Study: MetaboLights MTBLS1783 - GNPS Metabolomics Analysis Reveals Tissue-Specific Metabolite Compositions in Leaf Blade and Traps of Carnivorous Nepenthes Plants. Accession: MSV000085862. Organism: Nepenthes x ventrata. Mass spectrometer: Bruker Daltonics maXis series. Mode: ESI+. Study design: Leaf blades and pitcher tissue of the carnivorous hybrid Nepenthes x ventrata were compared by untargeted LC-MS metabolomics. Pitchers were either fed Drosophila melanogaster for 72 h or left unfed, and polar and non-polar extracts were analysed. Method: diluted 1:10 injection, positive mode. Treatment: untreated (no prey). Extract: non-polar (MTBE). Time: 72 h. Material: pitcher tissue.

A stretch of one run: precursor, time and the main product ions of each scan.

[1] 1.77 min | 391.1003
strong (>30%): 391.1033
medium (5-30%): 96.9624 118.9744 136.9667 142.8718 143.9224 164.9575 185.8890 186.8960 204.8817 205.8907 214.8844 216.9392 223.8952 228.8762 229.0493 244.1033 247.9078 271.0549 289.9162 289.9357 291.8047 294.9389 298.9189 299.9028 301.0665 304.9498 346.8304

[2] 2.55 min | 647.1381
strong (>30%): 123.0439 139.0385
medium (5-30%): 140.0422 151.0355 153.0179 177.0539 205.0489 273.0732 357.0589
weak (<5%): 124.0582 135.0416 148.0479 154.0205 164.0458 165.0441 173.0611 178.0567 246.0884 249.1152 275.0817 344.0885 353.0500 355.0856 359.0916 375.0736 384.9749 441.0817 647.1385

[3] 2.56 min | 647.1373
strong (>30%): 123.0445 139.0383
medium (5-30%): 140.0446 151.0383 153.0187 177.0524 205.0503 273.0751 357.0592
weak (<5%): 56.8964 73.0638 113.0893 133.0892 203.0707 232.9914 233.9699 255.0571 271.0682 274.0793 292.0780 343.9379 375.0704 521.1055 595.2983 647.1371

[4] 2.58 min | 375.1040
strong (>30%): 375.1045
medium (5-30%): 118.0772 119.0508 137.0585 149.0232 151.0757 169.0447 185.0391 196.0699 212.0410 212.0665
weak (<5%): 85.0272 121.0984 123.0417 131.0510 141.0684 150.0257 151.0376 175.0737 179.0680 188.0779 211.0288 213.0564 281.0394 304.0992 351.8996 373.1820

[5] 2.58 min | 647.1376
strong (>30%): 123.0443 139.0388
medium (5-30%): 140.0425 177.0540 273.0770
weak (<5%): 151.0437 153.0180 273.7067 357.0563 476.1164 521.1125 611.4161

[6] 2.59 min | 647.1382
strong (>30%): 123.0435 139.0383
medium (5-30%): 147.0421 151.0396 153.0180 177.0544 205.0521 273.0760 357.0568
weak (<5%): 71.0122 89.0584 111.0445 117.0680 123.0738 124.0459 138.9666 140.0432 163.0378 165.0568 178.0552 178.0722 273.1162 274.0850 343.0827 428.2612 477.1186 487.9096 618.2742

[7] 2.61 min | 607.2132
strong (>30%): 410.1364 605.2009 607.2117
medium (5-30%): 219.0723 219.1198 231.0638 279.9978 301.0596 304.0132 314.0657 325.1064 357.1895 360.0959 363.1299 371.1096 380.1224 395.1204 396.1128 396.1456 411.1023 411.1468 453.0856 585.3358 605.2543

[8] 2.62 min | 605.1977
strong (>30%): 408.1167 605.1942
medium (5-30%): 139.0364 169.1013 174.0274 181.0378 217.0465 241.1086 330.0869 334.7223 381.1296 392.1371 395.1164 410.1326 411.1483 411.2369 424.1562 519.1235 586.0594 603.1855
weak (<5%): 220.1073 540.9490

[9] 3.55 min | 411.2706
strong (>30%): 411.2724
medium (5-30%): 59.0587 62.9805 91.0547 149.0941 151.0374 216.9189 273.9432 343.0905

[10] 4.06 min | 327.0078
strong (>30%): 98.9831
medium (5-30%): 45.0397 58.0733 86.0956 91.0535 95.0166 107.9677 174.9960 176.9845 186.0490 263.2523
weak (<5%): 57.0692 301.9041

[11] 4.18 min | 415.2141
strong (>30%): 119.0848
medium (5-30%): 73.0352 92.0545 103.0532 104.0630 119.0576 155.0630 159.0788 319.9341
weak (<5%): 346.9877 356.8759

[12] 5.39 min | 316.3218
strong (>30%): 316.3221
medium (5-30%): 70.0666 74.0625 116.0542 122.0724 131.0838 133.0638 133.0987 134.0809 154.0415 183.0194 274.2373 281.1413

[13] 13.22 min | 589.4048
strong (>30%): 177.0542
medium (5-30%): 58.0147 80.9473 95.0501 121.1002 145.0305 146.0255 169.0494 178.0620 189.1610 589.4030
weak (<5%): 109.0670 195.0665 199.0993 205.1606 213.1617 226.9552 250.9132 251.0929 385.8982 466.1114 472.9759 508.2144 586.6346 587.4282

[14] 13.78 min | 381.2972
strong (>30%): 381.2970
medium (5-30%): 85.0667 94.0752 109.1016 133.0860 149.1026 195.1187 196.1290 265.1493 286.8272 312.9905 329.1366 347.2985
weak (<5%): 108.0419 123.0430 163.1488

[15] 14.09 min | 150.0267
strong (>30%): 65.0393 121.0366
medium (5-30%): 93.0330 111.0431 122.0349 150.0267
weak (<5%): 51.0007 54.0051 66.0415 74.0143 94.0352 121.0712

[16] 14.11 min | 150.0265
strong (>30%): 65.0389 121.0301
medium (5-30%): 93.0333 111.0436 122.0315 150.0259
weak (<5%): 58.9994 66.0418 93.0792

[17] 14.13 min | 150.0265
strong (>30%): 65.0390 121.0295
medium (5-30%): 93.0335 111.0442 122.0319 150.0266
weak (<5%): 66.0426

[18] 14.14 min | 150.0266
strong (>30%): 65.0388 121.0299
medium (5-30%): 93.0332 122.0321 150.0265
weak (<5%): 45.0328 53.0019 111.0434

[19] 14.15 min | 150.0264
strong (>30%): 65.0389 121.0310 121.0367
medium (5-30%): 93.0334 122.0320 150.0275
weak (<5%): 45.0342 66.0422 111.0445 112.0473

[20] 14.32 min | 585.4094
strong (>30%): 585.4124
medium (5-30%): 96.0547 145.1027 175.0386 204.0563 235.0600 244.1459 294.8955 296.9157 380.9326 411.2798 431.4838 494.3770 504.9635 516.7719
weak (<5%): 167.0796 344.2328 497.2895

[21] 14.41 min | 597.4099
strong (>30%): 597.4111
medium (5-30%): 45.0334 59.0617 59.0755 60.0586 145.1030 211.1312 294.1027 301.0655
weak (<5%): 165.0903 174.1349 203.0547 215.0700 216.0469 286.1751 326.8978 392.8715 502.8282

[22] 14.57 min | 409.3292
strong (>30%): 409.3275
medium (5-30%): 45.0331 57.0786 121.0997 133.0923 156.9991 241.1921 373.3046
weak (<5%): 107.0895 167.0320 391.3616

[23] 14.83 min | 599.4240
strong (>30%): 599.4293
medium (5-30%): 86.0979 90.9780 95.0845 240.9631 395.1011
weak (<5%): 133.1004 134.9812 216.9230 226.9466 309.1638 334.9817 465.2034

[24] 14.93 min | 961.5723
strong (>30%): 88.9628 226.9506 247.0618 249.9636 303.0275 338.2698 387.1596 403.2781 441.7885 562.9119 612.7506 681.3479 682.3458 683.3594 684.3475 959.5477

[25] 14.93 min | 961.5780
strong (>30%): 73.0289 158.9606 297.2367 300.1223 347.0968 349.2000 523.9138 681.3473 683.3733 698.3868 733.2059 905.0547 959.5497

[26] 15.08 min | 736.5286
strong (>30%): 736.5351
medium (5-30%): 89.0623 155.0296 226.9477 254.9865 256.2405 312.0095 320.2475 324.9836 411.8987 437.6805 464.3027 538.3814 610.1235
weak (<5%): 372.9589 425.2400 678.3505 717.8445

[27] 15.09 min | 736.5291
strong (>30%): 736.5336
medium (5-30%): 95.0866 113.0198 121.0990 151.1118 268.9539 279.2282 325.1737 330.8805 408.9143 517.0308 543.0942 665.9184
weak (<5%): 177.0515 489.8390 574.4866 678.0342

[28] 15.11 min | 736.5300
strong (>30%): 736.5344
weak (<5%): 81.0688 100.0848 104.9921 123.1230 133.0858 186.1023 211.9008 295.9203 302.8943 315.8483 320.2484 321.1564 377.9279 441.2779 482.3195 504.9260 510.3098 519.3862 536.7866 554.0258 556.4556 557.4763 558.4688 600.4265 718.5121 733.5332

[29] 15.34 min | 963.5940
strong (>30%): 963.6049
medium (5-30%): 80.9473 338.2848 406.0895 618.5543 683.3740
weak (<5%): 109.0292 227.2047 254.0759 289.2543 519.2966 521.2967 619.5512 643.2840 661.3682

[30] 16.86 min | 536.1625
strong (>30%): 73.0469 147.0676 167.0555 281.0508 299.0617 300.0602 503.1044
medium (5-30%): 57.0718 84.0891 90.9767 91.0565 151.0419 207.0324 221.0859 223.0712 239.0938 267.0049 282.0492 282.0727 283.0285 297.0876 299.8282 387.4063 415.0315 505.1028 519.1337 521.1334 536.1625
